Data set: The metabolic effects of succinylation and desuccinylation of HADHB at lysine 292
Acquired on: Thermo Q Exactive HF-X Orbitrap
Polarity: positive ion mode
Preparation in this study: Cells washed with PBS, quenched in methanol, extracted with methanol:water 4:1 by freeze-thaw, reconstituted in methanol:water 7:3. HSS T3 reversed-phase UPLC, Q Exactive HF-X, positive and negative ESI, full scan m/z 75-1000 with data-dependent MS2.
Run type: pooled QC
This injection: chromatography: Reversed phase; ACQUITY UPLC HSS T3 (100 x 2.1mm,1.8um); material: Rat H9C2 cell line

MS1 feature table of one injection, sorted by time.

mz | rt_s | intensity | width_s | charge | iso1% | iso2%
470.158 | 201 | 1.0e6 | 5 | - | - | -
111.541 | 201 | 8.5e5 | 17 | - | - | -
124.112 | 201 | 8.4e5 | 4 | - | - | -
446.257 | 202 | 5.9e6 | 9 | - | - | -
446.656 | 202 | 4.9e6 | 9 | - | - | -
557.817 | 202 | 4.8e6 | 10 | - | - | -
719.423 | 202 | 4.5e6 | 6 | 2 | 76 | -
414.242 | 202 | 3.0e6 | 6 | 3 | 81 | -
627.834 | 202 | 2.2e6 | 5 | - | - | -
288.069 | 202 | 2.2e6 | 9 | 2 | 41 | -
743.087 | 202 | 1.3e6 | 7 | - | - | -
501.756 | 202 | 1.2e6 | 5 | - | - | -
530.771 | 202 | 1.2e6 | 4 | 2 | 104 | -
359.448 | 202 | 1.2e6 | 8 | - | - | -
300.090 | 202 | 1.1e6 | 5 | - | - | -
616.325 | 202 | 1.1e6 | 7 | - | - | -
527.294 | 202 | 1.1e6 | 4 | - | - | -
209.116 | 202 | 7.8e5 | 13 | - | - | -
351.863 | 203 | 6.0e6 | 5 | 3 | 46 | -
679.050 | 203 | 3.6e6 | 5 | 3 | 96 | -
123.117 | 203 | 3.5e6 | 7 | - | - | -
107.086 | 203 | 2.6e6 | 8 | - | - | -
613.321 | 203 | 1.3e6 | 4 | 3 | 62 | -
462.496 | 203 | 1.3e6 | 14 | - | - | -
174.113 | 203 | 1.2e6 | 10 | - | - | -
495.239 | 203 | 1.2e6 | 4 | - | - | -
579.324 | 203 | 9.9e5 | 3 | - | - | -
457.860 | 203 | 8.6e5 | 11 | - | - | -
104.031 | 203 | 7.7e5 | 43 | - | - | -
169.122 | 204 | 2.6e6 | 10 | - | - | -
446.856 | 204 | 2.3e6 | 7 | - | - | -
559.320 | 204 | 1.8e6 | 7 | 2 | 73 | -
414.913 | 204 | 7.4e5 | 5 | - | - | -
733.431 | 204 | 3.3e6 | 6 | 2 | 115 | -
438.136 | 204 | 2.7e6 | 12 | - | - | -
245.186 | 204 | 2.0e6 | 6 | - | - | -
586.325 | 204 | 1.4e6 | 5 | - | - | -
259.151 | 204 | 1.1e6 | 8 | - | - | -
381.102 | 205 | 3.6e6 | 11 | 2 | 42 | -
525.286 | 205 | 2.2e6 | 7 | - | - | -
503.306 | 205 | 2.2e6 | 5 | - | - | -
258.116 | 205 | 1.8e6 | 9 | - | - | -
341.950 | 205 | 1.6e6 | 5 | - | - | -
579.548 | 205 | 1.6e6 | 5 | - | - | -
298.108 | 205 | 1.6e6 | 5 | - | - | -
462.246 | 205 | 1.4e6 | 17 | - | - | -
615.323 | 205 | 1.0e6 | 7 | - | - | -
433.246 | 206 | 8.3e6 | 6 | 1 | 26 | -
341.699 | 206 | 1.8e6 | 6 | - | - | -
170.081 | 206 | 1.0e6 | 5 | - | - | -
127.123 | 206 | 7.7e5 | 35 | - | - | -
555.320 | 207 | 3.2e6 | 5 | 2 | 44 | -
585.294 | 207 | 1.3e6 | 8 | - | - | -
420.179 | 207 | 1.1e6 | 9 | - | - | -
202.090 | 207 | 7.4e5 | 4 | - | - | -
241.110 | 207 | 5.0e6 | 6 | 2 | 33 | -
481.211 | 207 | 4.8e6 | 6 | - | - | -
671.589 | 207 | 2.0e6 | 4 | - | - | -
157.170 | 207 | 1.5e6 | 10 | - | - | -
609.849 | 207 | 1.4e6 | 5 | - | - | -
142.086 | 207 | 1.1e6 | 8 | - | - | -
112.076 | 207 | 1.1e6 | 11 | - | - | -
580.049 | 207 | 9.8e5 | 5 | - | - | -
680.857 | 207 | 8.3e5 | 4 | - | - | -
229.144 | 207 | 7.9e5 | 45 | - | - | -
390.534 | 208 | 7.5e6 | 6 | 3 | 86 | -
199.094 | 208 | 3.1e6 | 22 | - | - | -
579.801 | 208 | 1.5e6 | 11 | - | - | -
260.186 | 208 | 1.2e6 | 5 | - | - | -
464.207 | 208 | 1.2e6 | 11 | - | - | -
671.841 | 208 | 1.0e6 | 6 | - | - | -
195.100 | 208 | 9.8e5 | 25 | - | - | -
414.211 | 208 | 9.2e5 | 11 | - | - | -
177.112 | 208 | 8.5e5 | 17 | - | - | -
826.371 | 208 | 8.5e5 | 4 | - | - | -
407.201 | 209 | 5.0e6 | 5 | 2 | 50 | -
514.286 | 209 | 1.9e6 | 7 | 3 | 108 | -
263.121 | 209 | 1.3e6 | 9 | - | - | -
472.279 | 209 | 1.0e6 | 6 | - | - | -
375.429 | 209 | 1.0e6 | 17 | - | - | -
239.126 | 209 | 7.6e5 | 12 | - | - | -
338.341 | 209 | 7.5e5 | 12 | - | - | -
376.100 | 210 | 2.0e6 | 10 | - | - | -
353.167 | 210 | 2.0e6 | 11 | - | - | -
149.117 | 210 | 1.2e6 | 12 | - | - | -
706.224 | 210 | 1.1e6 | 11 | - | - | -
269.136 | 210 | 1.0e6 | 20 | - | - | -
354.705 | 210 | 8.1e5 | 5 | - | - | -
138.055 | 210 | 8.1e5 | 41 | - | - | -
330.009 | 210 | 7.4e5 | 22 | - | - | -
395.224 | 210 | 4.9e6 | 5 | 2 | 42 | -
529.288 | 210 | 4.6e6 | 6 | 2 | 54 | -
387.143 | 210 | 3.7e6 | 5 | 1 | 22 | -
312.859 | 210 | 2.9e6 | 14 | 3 | 55 | -
356.116 | 210 | 2.4e6 | 10 | - | - | -
505.494 | 210 | 1.9e6 | 7 | - | - | -
353.157 | 210 | 1.8e6 | 7 | - | - | -
500.280 | 210 | 1.4e6 | 6 | 3 | 70 | -
531.301 | 210 | 1.3e6 | 4 | - | - | -
837.747 | 210 | 1.2e6 | 4 | 3 | 117 | -
366.203 | 210 | 9.9e5 | 6 | - | - | -
106.066 | 210 | 7.8e5 | 76 | - | - | -
332.218 | 210 | 7.6e5 | 4 | - | - | -
564.359 | 211 | 7.0e6 | 6 | 1 | 23 | -
395.473 | 211 | 4.6e6 | 6 | - | - | -
683.720 | 211 | 2.7e6 | 7 | 3 | 148 | -
290.143 | 211 | 2.2e6 | 4 | - | - | -
558.312 | 211 | 2.2e6 | 7 | - | - | -
468.264 | 211 | 1.6e6 | 8 | - | - | -
505.292 | 211 | 1.4e6 | 8 | - | - | -
199.133 | 211 | 1.0e6 | 14 | - | - | -
372.258 | 211 | 7.5e5 | 4 | - | - | -
100.040 | 211 | 7.4e5 | 31 | - | - | -
533.305 | 212 | 3.8e6 | 5 | 3 | 87 | -
423.233 | 212 | 3.6e6 | 5 | - | - | -
441.090 | 212 | 2.3e6 | 6 | - | - | -
580.305 | 212 | 1.7e6 | 11 | - | - | -
558.453 | 212 | 1.7e6 | 4 | - | - | -
640.327 | 212 | 1.7e6 | 6 | 2 | 68 | -
798.909 | 212 | 1.1e6 | 3 | - | - | -
395.975 | 212 | 1.0e6 | 7 | - | - | -
263.084 | 212 | 9.3e5 | 4 | - | - | -
423.738 | 212 | 9.1e5 | 5 | - | - | -
313.236 | 212 | 8.1e5 | 34 | - | - | -
147.031 | 212 | 8.0e5 | 101 | - | - | -
391.073 | 212 | 7.4e5 | 5 | - | - | -
348.070 | 212 | 7.3e5 | 35 | - | - | -
313.026 | 213 | 2.6e6 | 20 | - | - | -
88.281 | 213 | 1.9e6 | 9 | - | - | -
192.102 | 213 | 1.5e6 | 6 | - | - | -
217.065 | 213 | 1.3e6 | 9 | - | - | -
397.082 | 213 | 1.1e6 | 11 | - | - | -
549.510 | 213 | 9.4e5 | 4 | - | - | -
705.227 | 213 | 9.1e5 | 6 | - | - | -
335.106 | 213 | 6.6e6 | 10 | 1 | 19 | -
577.322 | 213 | 6.5e6 | 5 | 3 | 121 | -
114.038 | 213 | 4.4e6 | 10 | - | - | -
88.277 | 213 | 3.0e6 | 10 | - | - | -
128.053 | 213 | 2.4e6 | 9 | - | - | -
174.059 | 213 | 2.1e6 | 10 | - | - | -
583.052 | 213 | 2.1e6 | 5 | - | - | -
726.434 | 213 | 1.8e6 | 5 | 2 | 80 | -
605.312 | 213 | 1.8e6 | 4 | - | - | -
270.112 | 213 | 1.3e6 | 4 | - | - | -
505.695 | 213 | 1.3e6 | 9 | - | - | -
585.478 | 213 | 1.1e6 | 5 | - | - | -
566.313 | 213 | 1.1e6 | 6 | - | - | -
708.911 | 213 | 9.8e5 | 4 | - | - | -
518.628 | 214 | 7.4e6 | 6 | 3 | 110 | -
549.807 | 214 | 3.4e6 | 4 | 2 | 52 | -
583.303 | 214 | 2.3e6 | 6 | - | - | -
557.811 | 214 | 1.9e6 | 4 | - | - | -
151.005 | 214 | 1.6e6 | 142 | - | - | -
152.016 | 214 | 1.5e6 | 7 | - | - | -
359.134 | 214 | 1.5e6 | 5 | - | - | -
525.614 | 214 | 1.4e6 | 5 | - | - | -
439.438 | 214 | 1.2e6 | 5 | - | - | -
705.620 | 214 | 1.2e6 | 5 | - | - | -
585.812 | 215 | 2.2e6 | 7 | - | - | -
705.872 | 215 | 1.9e6 | 5 | 2 | 81 | -
706.124 | 215 | 1.7e6 | 5 | - | - | -
740.438 | 215 | 1.5e6 | 3 | 2 | 81 | -
439.639 | 215 | 1.3e6 | 8 | - | - | -
281.195 | 215 | 8.0e5 | 5 | - | - | -
84.045 | 216 | 4.0e6 | 89 | - | - | -
669.567 | 216 | 3.7e6 | 6 | - | - | -
585.648 | 216 | 1.7e6 | 5 | 3 | 82 | -
155.118 | 216 | 1.6e6 | 7 | - | - | -
316.224 | 216 | 1.3e6 | 5 | - | - | -
604.811 | 216 | 1.1e6 | 7 | - | - | -
271.115 | 216 | 7.9e5 | 7 | - | - | -
127.123 | 216 | 7.7e5 | 31 | - | - | -
669.764 | 216 | 6.0e6 | 7 | - | - | -
669.968 | 216 | 5.8e6 | 5 | - | - | -
309.181 | 216 | 1.1e6 | 4 | - | - | -
439.839 | 216 | 1.1e6 | 6 | - | - | -
658.209 | 216 | 8.1e5 | 3 | - | - | -
635.364 | 216 | 7.8e5 | 5 | - | - | -
670.170 | 217 | 3.9e6 | 7 | - | - | -
608.387 | 217 | 2.9e6 | 6 | - | - | -
257.103 | 217 | 9.6e5 | 4 | - | - | -
506.220 | 217 | 7.3e5 | 7 | - | - | -
272.132 | 218 | 5.8e6 | 11 | 1 | 16 | -
670.368 | 218 | 2.9e6 | 6 | - | - | -
255.121 | 218 | 2.3e6 | 13 | - | - | -
528.969 | 218 | 1.4e6 | 5 | - | - | -
403.970 | 218 | 1.3e6 | 4 | - | - | -
403.720 | 218 | 1.2e6 | 6 | - | - | -
658.355 | 218 | 1.2e6 | 6 | - | - | -
658.066 | 218 | 1.1e6 | 5 | - | - | -
624.905 | 219 | 2.1e6 | 4 | - | - | -
709.044 | 219 | 1.7e6 | 4 | 3 | 146 | -
625.106 | 219 | 1.5e6 | 6 | - | - | -
519.625 | 219 | 1.2e6 | 5 | - | - | -
186.137 | 219 | 1.1e6 | 6 | - | - | -
672.365 | 219 | 8.1e5 | 6 | - | - | -
672.571 | 219 | 2.3e6 | 3 | - | - | -
672.770 | 219 | 1.5e6 | 4 | - | - | -
672.973 | 219 | 1.2e6 | 5 | - | - | -
398.726 | 219 | 1.1e6 | 5 | - | - | -
521.294 | 219 | 9.2e5 | 7 | - | - | -
495.280 | 219 | 8.1e5 | 7 | - | - | -
436.174 | 220 | 4.4e6 | 7 | 1 | 26 | -
654.897 | 220 | 2.4e6 | 5 | - | - | -
319.132 | 220 | 1.9e6 | 7 | - | - | -
427.902 | 220 | 1.3e6 | 7 | 3 | 104 | -
587.981 | 220 | 1.1e6 | 3 | - | - | -
209.116 | 220 | 9.7e5 | 39 | - | - | -
303.176 | 220 | 8.6e5 | 8 | - | - | -
163.086 | 220 | 8.5e5 | 5 | - | - | -
710.504 | 220 | 7.8e5 | 6 | - | - | -
588.149 | 220 | 7.6e5 | 3 | - | - | -
481.176 | 220 | 7.3e5 | 11 | - | - | -
537.976 | 221 | 1.6e6 | 7 | 3 | 76 | -
83.055 | 221 | 9.8e5 | 7 | - | - | -
173.117 | 221 | 7.9e5 | 21 | - | - | -
180.654 | 221 | 7.5e5 | 7 | - | - | -
673.171 | 221 | 7.4e5 | 3 | - | - | -
709.641 | 222 | 8.9e5 | 5 | - | - | -
576.308 | 222 | 8.5e5 | 5 | - | - | -
145.122 | 222 | 7.6e5 | 15 | - | - | -
172.133 | 222 | 6.7e6 | 13 | 1 | 11 | -
562.329 | 223 | 1.5e6 | 4 | - | - | -
523.301 | 223 | 1.5e6 | 5 | 3 | 81 | -
153.055 | 223 | 1.4e6 | 8 | - | - | -
652.411 | 223 | 1.2e6 | 6 | - | - | -
809.426 | 224 | 5.1e6 | 6 | - | - | -
809.227 | 224 | 4.4e6 | 6 | - | - | -
809.623 | 224 | 3.5e6 | 5 | - | - | -
503.196 | 224 | 3.0e6 | 4 | 1 | 30 | -
252.101 | 224 | 2.8e6 | 4 | 2 | 26 | -
809.821 | 224 | 2.0e6 | 4 | - | - | -
345.119 | 224 | 1.3e6 | 4 | - | - | -
894.372 | 224 | 1.1e6 | 5 | - | - | -
257.132 | 224 | 1.0e6 | 5 | - | - | -
530.283 | 225 | 3.8e6 | 7 | 3 | 108 | -
809.023 | 225 | 2.3e6 | 5 | 1 | 68 | -
812.027 | 225 | 2.0e6 | 5 | - | - | -
447.686 | 225 | 1.2e6 | 7 | - | - | -
590.818 | 225 | 1.1e6 | 5 | - | - | -
182.191 | 225 | 9.9e5 | 9 | - | - | -
812.621 | 225 | 8.9e5 | 5 | - | - | -
812.227 | 225 | 1.5e6 | 6 | - | - | -
478.184 | 225 | 1.3e6 | 8 | - | - | -
271.116 | 225 | 1.1e6 | 7 | - | - | -
203.139 | 226 | 3.0e6 | 6 | - | - | -
623.834 | 226 | 1.3e6 | 5 | 2 | 66 | -
811.828 | 226 | 1.1e6 | 4 | - | - | -
83.066 | 226 | 8.2e5 | 5 | - | - | -
604.306 | 227 | 2.4e6 | 6 | - | - | -
590.483 | 227 | 1.7e6 | 5 | - | - | -
600.324 | 227 | 1.7e6 | 8 | 2 | 49 | -
440.147 | 227 | 1.6e6 | 9 | - | - | -
804.933 | 227 | 1.3e6 | 5 | 2 | 98 | -
676.958 | 227 | 1.2e6 | 7 | - | - | -
515.172 | 228 | 1.8e6 | 9 | - | - | -
812.427 | 228 | 1.8e6 | 7 | - | - | -
629.349 | 228 | 1.7e6 | 7 | 2 | 72 | -
604.058 | 228 | 1.6e6 | 5 | - | - | -
636.605 | 228 | 1.2e6 | 8 | - | - | -
590.653 | 228 | 1.0e6 | 6 | - | - | -
230.085 | 228 | 9.0e5 | 8 | - | - | -
196.017 | 228 | 1.2e6 | 205 | - | - | -
594.321 | 228 | 1.2e6 | 6 | - | - | -
636.354 | 228 | 8.3e5 | 8 | - | - | -
878.801 | 228 | 7.8e5 | 4 | - | - | -
677.362 | 228 | 7.5e5 | 3 | - | - | -
109.065 | 230 | 2.8e6 | 13 | - | - | -
169.086 | 230 | 1.8e6 | 13 | - | - | -
647.342 | 230 | 1.0e6 | 5 | - | - | -
213.983 | 230 | 8.5e5 | 28 | - | - | -
369.186 | 230 | 8.3e5 | 4 | - | - | -
502.131 | 230 | 7.6e5 | 11 | - | - | -
690.622 | 231 | 2.4e6 | 5 | 3 | 89 | -
597.265 | 231 | 2.1e6 | 6 | - | - | -
593.157 | 231 | 8.0e5 | 23 | - | - | -
650.349 | 231 | 7.6e5 | 7 | - | - | -
575.287 | 231 | 4.0e6 | 5 | 1 | 29 | -
737.079 | 231 | 2.5e6 | 8 | 3 | 135 | -
259.202 | 231 | 1.7e6 | 7 | - | - | -
486.236 | 231 | 9.2e5 | 4 | - | - | -
290.143 | 232 | 4.1e6 | 5 | 1 | 15 | -
339.096 | 232 | 2.1e6 | 6 | - | - | -
835.785 | 232 | 1.5e6 | 10 | 3 | 127 | -
572.491 | 232 | 1.3e6 | 16 | - | - | -
221.115 | 232 | 1.2e6 | 6 | - | - | -
836.785 | 232 | 1.1e6 | 4 | - | - | -
684.198 | 232 | 8.3e5 | 14 | - | - | -
165.091 | 233 | 2.1e6 | 7 | - | - | -
183.102 | 233 | 1.8e6 | 11 | - | - | -
663.068 | 233 | 1.1e6 | 7 | - | - | -
202.144 | 233 | 8.2e5 | 11 | - | - | -
386.274 | 233 | 8.0e5 | 5 | - | - | -
490.564 | 233 | 7.8e5 | 9 | - | - | -
468.091 | 233 | 7.3e5 | 4 | - | - | -
111.081 | 234 | 5.9e6 | 11 | - | - | -
153.091 | 234 | 2.8e6 | 14 | - | - | -
188.128 | 234 | 2.1e6 | 9 | - | - | -
410.137 | 234 | 1.1e6 | 12 | - | - | -
171.102 | 234 | 2.3e6 | 11 | - | - | -
193.084 | 234 | 1.2e6 | 8 | - | - | -
572.321 | 234 | 1.2e6 | 10 | - | - | -
128.107 | 235 | 2.0e6 | 7 | - | - | -
180.045 | 235 | 8.2e5 | 31 | - | - | -
307.083 | 235 | 7.5e5 | 26 | - | - | -
273.168 | 236 | 3.1e6 | 8 | - | - | -
251.186 | 236 | 2.5e6 | 8 | - | - | -
326.105 | 236 | 2.1e6 | 8 | - | - | -
933.237 | 236 | 1.4e6 | 7 | - | - | -
271.151 | 236 | 1.1e6 | 8 | - | - | -
208.170 | 236 | 7.3e5 | 5 | - | - | -
331.109 | 237 | 5.3e6 | 6 | 1 | 15 | -
128.053 | 237 | 1.9e6 | 7 | - | - | -
532.143 | 237 | 1.9e6 | 7 | - | - | -
683.363 | 237 | 1.3e6 | 7 | - | - | -
263.121 | 237 | 1.3e6 | 6 | - | - | -
396.148 | 237 | 1.1e6 | 5 | - | - | -
646.830 | 237 | 1.1e6 | 5 | - | - | -
352.131 | 237 | 1.1e6 | 7 | - | - | -
246.021 | 237 | 8.5e5 | 9 | - | - | -
241.104 | 237 | 8.0e5 | 5 | - | - | -
174.059 | 237 | 2.1e6 | 5 | - | - | -
490.709 | 237 | 1.7e6 | 5 | - | - | -
77.280 | 237 | 1.4e6 | 7 | - | - | -
77.283 | 237 | 1.1e6 | 5 | - | - | -
620.941 | 237 | 7.7e5 | 8 | - | - | -
131.086 | 238 | 2.2e6 | 5 | - | - | -
434.195 | 238 | 1.9e6 | 7 | - | - | -
873.942 | 238 | 1.5e6 | 6 | 2 | 104 | -
472.173 | 238 | 9.6e5 | 5 | - | - | -
682.759 | 238 | 9.4e5 | 5 | - | - | -
172.042 | 238 | 9.4e5 | 5 | - | - | -
83.050 | 238 | 7.9e5 | 29 | - | - | -
835.098 | 239 | 1.2e6 | 6 | - | - | -
111.541 | 239 | 1.1e6 | 29 | - | - | -
85.065 | 239 | 7.8e5 | 29 | - | - | -
621.564 | 240 | 1.6e6 | 11 | - | - | -
669.334 | 240 | 1.2e6 | 7 | 2 | 74 | -
360.201 | 240 | 9.2e5 | 4 | - | - | -
271.115 | 240 | 1.6e6 | 7 | - | - | -
207.100 | 240 | 9.2e5 | 4 | - | - | -
430.302 | 240 | 7.8e5 | 4 | - | - | -
151.075 | 240 | 7.3e5 | 10 | - | - | -
315.110 | 241 | 8.2e6 | 5 | 1 | 19 | -
234.133 | 241 | 1.6e6 | 6 | - | - | -
114.073 | 241 | 9.4e5 | 8 | - | - | -
266.160 | 241 | 8.2e5 | 3 | - | - | -
217.106 | 242 | 5.7e6 | 7 | 1 | 11 | -
239.089 | 242 | 5.4e6 | 5 | - | - | -
211.133 | 242 | 2.6e6 | 9 | - | - | -
251.126 | 242 | 2.2e6 | 9 | - | - | -
732.991 | 242 | 2.1e6 | 8 | - | - | -
621.323 | 242 | 2.0e6 | 10 | - | - | -
187.046 | 242 | 1.9e6 | 121 | - | - | -
246.170 | 242 | 1.2e6 | 8 | - | - | -
690.338 | 242 | 1.1e6 | 7 | - | - | -
690.465 | 242 | 1.0e6 | 12 | - | - | -
155.070 | 242 | 8.8e5 | 11 | - | - | -
129.055 | 242 | 7.8e5 | 11 | - | - | -
732.791 | 243 | 4.3e6 | 4 | - | - | -
299.149 | 243 | 3.8e6 | 7 | - | - | -
135.081 | 243 | 2.9e6 | 9 | - | - | -
630.358 | 243 | 2.4e6 | 6 | 2 | 87 | -
321.130 | 243 | 2.2e6 | 7 | - | - | -
510.156 | 243 | 1.0e6 | 3 | - | - | -
690.718 | 243 | 8.8e5 | 6 | - | - | -
293.185 | 243 | 7.4e5 | 6 | - | - | -
165.076 | 243 | 7.4e5 | 5 | - | - | -
133.101 | 243 | 7.3e5 | 6 | - | - | -
732.388 | 243 | 2.8e6 | 5 | 1 | 56 | -
732.982 | 243 | 2.6e6 | 7 | - | - | -
234.149 | 243 | 1.1e6 | 4 | - | - | -
612.181 | 243 | 7.6e5 | 12 | - | - | -
882.889 | 244 | 6.9e6 | 5 | 2 | 91 | -
732.591 | 244 | 4.0e6 | 5 | - | - | -
733.185 | 244 | 2.5e6 | 5 | - | - | -
317.189 | 244 | 1.9e6 | 5 | - | - | -
329.157 | 244 | 1.4e6 | 18 | - | - | -
149.096 | 244 | 8.3e5 | 66 | - | - | -
209.992 | 245 | 7.7e5 | 4 | - | - | -
234.999 | 246 | 4.5e6 | 7 | - | - | -
201.007 | 246 | 1.4e6 | 6 | - | - | -
177.012 | 246 | 1.3e6 | 5 | - | - | -
537.165 | 246 | 9.1e5 | 44 | - | - | -
324.969 | 246 | 8.2e5 | 5 | - | - | -
209.153 | 246 | 8.1e5 | 7 | - | - | -
302.987 | 246 | 7.9e6 | 7 | 1 | 13 | -
287.113 | 246 | 2.9e6 | 5 | - | - | -
208.992 | 246 | 1.4e6 | 6 | - | - | -
256.134 | 246 | 1.4e6 | 4 | - | - | -
468.145 | 246 | 1.1e6 | 4 | - | - | -
684.198 | 246 | 7.4e5 | 25 | - | - | -
174.185 | 247 | 1.5e6 | 8 | - | - | -
265.070 | 247 | 1.5e6 | 5 | - | - | -
229.228 | 247 | 9.2e5 | 7 | - | - | -
154.042 | 247 | 8.4e5 | 3 | - | - | -
267.158 | 247 | 7.3e5 | 10 | - | - | -
149.045 | 248 | 6.9e6 | 6 | - | - | -
167.055 | 248 | 3.9e6 | 4 | - | - | -
192.051 | 248 | 2.5e6 | 6 | - | - | -
